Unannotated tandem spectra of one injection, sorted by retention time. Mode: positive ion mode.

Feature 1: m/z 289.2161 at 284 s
63.9584 : 10
69.0705 : 8
81.0704 : 15
93.0703 : 9
95.0859 : 29
107.0857 : 11
109.1014 : 18
121.1013 : 18
123.1169 : 8
133.1012 : 17
135.1167 : 23
147.1167 : 43
149.1324 : 15
159.1167 : 15
161.1325 : 20
173.1323 : 35
187.1479 : 17
193.1217 : 13
219.1378 : 22
243.2105 : 100
244.2142 : 8
289.2155 : 24

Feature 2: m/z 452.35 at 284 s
60.0563 : 22
81.0703 : 14
95.0858 : 5
196.1807 : 30
332.3057 : 100
333.3088 : 11
392.3266 : 18

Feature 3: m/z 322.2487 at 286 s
60.0563 : 100
69.0705 : 57
79.0547 : 8
81.0704 : 58
83.0860 : 8
91.0548 : 6
93.0703 : 61
95.0859 : 22
107.0860 : 9
108.0812 : 6
109.1014 : 8
111.0806 : 18
126.0914 : 7
135.1169 : 7
137.1327 : 6
151.1118 : 8
168.1131 : 96
170.1287 : 47
186.1235 : 26
212.1757 : 29
304.2382 : 17
322.2486 : 52

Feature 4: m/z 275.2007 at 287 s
55.0550 : 19
67.0548 : 25
69.0705 : 22
81.0704 : 38
91.0547 : 47
93.0702 : 36
95.0859 : 27
105.0702 : 82
107.0860 : 28
109.1013 : 17
117.0701 : 16
119.0857 : 86
121.1012 : 20
131.0855 : 22
133.1012 : 100
145.1010 : 34
147.1168 : 77
149.0960 : 14
159.1168 : 26
161.1326 : 19
173.1325 : 14
275.2001 : 76

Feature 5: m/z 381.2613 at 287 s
69.0704 : 9
81.0704 : 8
83.0495 : 5
93.0703 : 6
109.1015 : 7
132.1413 : 5
148.8315 : 5
271.0953 : 6
377.2436 : 7
381.2612 : 100

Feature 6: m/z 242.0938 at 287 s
65.0652 : 4
74.0969 : 3
84.9602 : 3
208.8832 : 8
212.0828 : 3
227.0701 : 65
228.0773 : 16
231.8985 : 3
236.8781 : 4
242.0934 : 100

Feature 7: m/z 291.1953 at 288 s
55.0549 : 45
67.0547 : 53
71.0861 : 54
79.0546 : 49
81.0704 : 56
83.0859 : 39
91.0546 : 39
93.0702 : 59
95.0858 : 64
105.0698 : 39
107.0493 : 100
107.0858 : 38
109.1014 : 37
111.0808 : 64
119.0856 : 39
121.0650 : 43
131.0853 : 42
163.1116 : 70
179.1059 : 45
245.1900 : 37
273.1843 : 47
291.1946 : 64

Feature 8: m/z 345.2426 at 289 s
69.0705 : 15
81.0704 : 19
93.0703 : 16
95.0858 : 16
105.0701 : 17
107.0857 : 25
109.1013 : 28
119.0856 : 18
121.1014 : 22
133.1012 : 19
137.0960 : 14
145.1012 : 22
147.1167 : 31
159.1168 : 19
173.1323 : 19
177.1275 : 23
187.1481 : 23
201.1637 : 100
227.1791 : 20
229.1589 : 14
267.2105 : 20
285.2210 : 31

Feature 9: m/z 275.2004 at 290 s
55.0550 : 19
63.9575 : 28
67.0549 : 24
69.0705 : 17
79.0549 : 21
81.0704 : 35
91.0547 : 50
93.0703 : 30
95.0860 : 28
105.0702 : 91
107.0858 : 28
117.0702 : 15
119.0857 : 85
121.1013 : 15
131.0855 : 22
133.1012 : 100
145.1011 : 31
147.1168 : 85
159.1166 : 23
161.1321 : 19
173.1321 : 13
275.2003 : 83

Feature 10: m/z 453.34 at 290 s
63.9379 : 53
81.0704 : 43
93.0702 : 31
95.0859 : 64
105.0700 : 38
107.0860 : 46
109.1017 : 44
119.0857 : 66
121.1012 : 47
133.1011 : 46
135.1171 : 35
145.1013 : 34
147.1168 : 40
159.1166 : 54
161.1324 : 30
173.1321 : 28
175.1480 : 50
177.1642 : 41
187.1482 : 66
189.1637 : 53
201.1635 : 100
215.1793 : 31

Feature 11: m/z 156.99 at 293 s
74.9381 : 32
78.9975 : 9
92.9485 : 11
97.0079 : 17
106.9922 : 49
115.9642 : 100
125.0026 : 53
133.9746 : 18

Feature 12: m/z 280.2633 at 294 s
55.0549 : 23
56.0501 : 22
57.0705 : 12
58.0294 : 11
67.0548 : 53
69.0704 : 37
79.0546 : 26
81.0703 : 61
82.0655 : 21
83.0859 : 25
91.0545 : 17
93.0702 : 27
94.0653 : 12
95.0858 : 55
97.1014 : 13
107.0857 : 13
109.1013 : 22
119.0855 : 14
121.1011 : 14
250.2524 : 28
262.2527 : 16
280.2629 : 100

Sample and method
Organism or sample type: Euphorbiaceae
Mass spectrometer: Q-Exactive Plus
Preparation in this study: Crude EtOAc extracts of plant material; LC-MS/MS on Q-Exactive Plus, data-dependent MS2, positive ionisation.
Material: plant crude extract
Method: Q-Exactive Plus, ddMS2, positive mode
Setting: New Caledonia
Extract: ethyl acetate
Study: New Caledonian Euphorbiaceae part2
MassIVE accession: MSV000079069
